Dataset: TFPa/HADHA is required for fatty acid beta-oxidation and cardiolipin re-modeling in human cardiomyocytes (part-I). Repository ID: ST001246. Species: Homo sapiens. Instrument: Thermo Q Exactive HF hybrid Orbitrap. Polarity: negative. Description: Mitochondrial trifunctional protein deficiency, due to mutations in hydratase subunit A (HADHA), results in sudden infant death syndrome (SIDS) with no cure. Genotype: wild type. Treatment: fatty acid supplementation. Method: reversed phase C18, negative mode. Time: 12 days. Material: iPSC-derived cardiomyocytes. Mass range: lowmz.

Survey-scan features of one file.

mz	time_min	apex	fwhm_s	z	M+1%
824.548	4.40	3.0e5	4	-	-
734.499	4.40	2.3e5	3	1	38
156.980	4.40	1.8e5	10	-	-
893.494	4.40	1.2e5	2	-	-
710.478	4.40	1.2e5	3	-	-
123.055	4.41	1.5e5	2	-	-
451.309	4.41	1.5e5	3	-	-
122.968	4.41	1.4e5	2	-	-
345.137	4.41	1.4e5	4	-	-
212.131	4.41	8.1e5	15	-	-
967.554	4.41	5.4e5	6	1	67
302.089	4.41	2.3e5	18	-	-
508.374	4.41	1.5e5	10	-	-
953.539	4.41	1.4e5	3	1	96
272.096	4.41	1.4e5	7	-	-
525.464	4.42	5.8e5	3	1	31
311.169	4.42	1.7e5	12	-	-
212.016	4.43	7.3e5	2	-	-
539.480	4.43	6.1e5	4	1	41
211.230	4.43	1.5e5	3	-	-
212.924	4.43	1.4e5	3	-	-
465.326	4.43	1.3e5	4	-	-
212.086	4.44	9.5e5	249	-	-
825.562	4.44	2.4e5	4	-	-
294.179	4.44	1.7e5	4	-	-
208.354	4.44	1.3e5	10	-	-
339.200	4.44	1.2e5	6	-	-
221.388	4.44	7.3e5	5	2	15
777.578	4.44	4.0e5	5	1	42
221.395	4.44	3.9e5	5	-	-
221.639	4.44	3.6e5	5	-	-
221.646	4.44	2.0e5	4	-	-
212.065	4.45	8.5e5	12	-	-
212.059	4.45	3.9e5	29	-	-
672.416	4.45	1.4e5	7	-	-
465.432	4.46	1.8e5	4	-	-
839.565	4.47	2.0e5	4	-	-
850.562	4.48	3.4e5	3	1	49
148.051	4.49	1.5e5	8	-	-
814.562	4.50	8.7e5	6	1	69
493.359	4.50	2.9e5	15	-	-
801.550	4.50	1.5e5	2	-	-
473.283	4.50	1.2e5	2	-	-
825.567	4.51	3.4e5	9	-	-
812.539	4.52	7.8e5	9	-	-
832.512	4.52	3.0e5	5	-	-
212.927	4.52	2.0e5	2	-	-
445.369	4.52	1.9e5	3	-	-
1022.665	4.52	1.2e5	3	-	-
212.015	4.53	5.9e5	5	-	-
847.444	4.53	4.6e5	4	1	45
135.035	4.53	2.1e5	19	-	-
241.056	4.53	1.9e5	3	-	-
943.554	4.53	1.5e5	3	-	-
313.079	4.53	9.2e5	3	1	21
212.132	4.53	8.4e5	7	-	-
223.028	4.53	7.0e5	3	-	-
165.040	4.53	5.6e5	3	-	-
877.216	4.53	2.4e5	3	-	-
878.218	4.53	2.4e5	3	1	83
240.059	4.53	2.1e5	3	-	-
1082.686	4.53	1.9e5	4	1	70
107.024	4.53	1.6e5	10	-	-
834.529	4.53	1.5e5	6	-	-
658.400	4.53	1.2e5	2	-	-
858.528	4.54	2.7e5	4	1	69
114.935	4.54	1.9e5	2	-	-
393.295	4.54	1.7e5	5	-	-
345.138	4.54	1.5e5	6	-	-
369.241	4.54	1.3e5	4	-	-
794.535	4.55	2.9e5	4	-	-
212.097	4.55	1.8e5	10	-	-
303.233	4.55	1.6e5	9	-	-
133.051	4.55	1.3e5	5	-	-
155.070	4.56	1.4e5	3	-	-
816.533	4.56	1.4e5	2	-	-
120.055	4.57	4.4e5	27	-	-
118.040	4.57	4.4e5	16	-	-
135.894	4.57	1.7e5	4	-	-
908.566	4.57	1.3e5	3	1	35
808.512	4.57	6.4e5	2	1	37
136.891	4.57	4.2e5	4	-	-
302.089	4.57	2.9e5	9	-	-
736.494	4.57	1.2e5	2	-	-
367.244	4.58	3.5e5	5	-	-
116.024	4.58	1.9e5	15	-	-
797.535	4.59	5.7e5	4	1	57
795.539	4.59	2.0e5	6	-	-
157.051	4.59	1.8e5	10	-	-
824.546	4.59	1.7e5	6	-	-
212.019	4.60	7.9e5	10	-	-
750.538	4.60	2.5e5	3	-	-
737.538	4.61	5.5e5	6	1	38
190.395	4.61	5.3e5	4	-	-
764.557	4.61	3.9e5	5	1	42
843.585	4.61	3.8e5	3	-	-
897.588	4.61	3.6e5	2	1	44
616.472	4.61	2.7e5	2	-	-
190.646	4.61	2.3e5	4	-	-
851.581	4.61	1.7e5	2	-	-
